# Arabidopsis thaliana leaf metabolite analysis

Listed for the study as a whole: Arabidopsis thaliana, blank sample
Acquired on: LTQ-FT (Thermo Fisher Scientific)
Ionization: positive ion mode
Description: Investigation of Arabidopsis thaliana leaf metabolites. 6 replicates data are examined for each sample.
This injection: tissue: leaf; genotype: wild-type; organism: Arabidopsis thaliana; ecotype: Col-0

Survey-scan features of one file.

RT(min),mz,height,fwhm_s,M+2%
13.74,1120.727,9.8e3,11,-
13.76,249.206,1.6e4,18,-
13.80,810.889,6.1e3,12,-
13.87,249.206,1.7e4,12,-
13.88,810.387,5.7e3,7,-
13.90,540.612,1.5e4,5,-
13.90,323.069,1.3e4,6,-
13.91,534.088,1.4e4,9,-
13.97,1101.641,6.0e3,22,-
14.00,611.287,8.7e3,20,-
14.04,271.188,1.1e4,27,-
14.04,378.028,4.6e3,6,-
14.05,236.184,2.1e4,10,-
14.08,249.206,1.8e4,10,-
14.08,376.031,5.5e3,12,-
14.10,311.995,1.9e4,47,-
14.11,810.889,6.8e3,11,-
14.17,249.206,1.5e4,6,-
14.24,611.287,9.5e3,8,-
14.24,810.385,5.6e3,9,-
14.28,378.028,4.6e3,19,-
14.31,540.947,8.8e3,21,-
14.33,376.030,4.7e3,7,-
14.37,1120.729,1.1e4,48,-
14.37,271.188,8.6e3,14,-
14.42,438.118,2.5e4,6,-
14.47,377.041,1.4e4,17,-
14.48,376.042,1.2e4,43,-
14.50,235.178,1.2e4,14,-
14.55,309.004,9.0e3,31,-
14.56,810.887,6.0e3,26,-
14.59,398.068,1.1e4,11,-
14.62,249.206,2.4e4,6,-
14.62,379.038,1.3e4,14,-
14.65,378.039,8.6e3,9,-
14.68,311.994,1.4e4,4,-
14.70,236.185,6.0e3,18,-
14.73,311.001,8.9e3,6,-
14.79,378.028,4.6e3,9,-
14.82,271.188,1.2e4,19,-
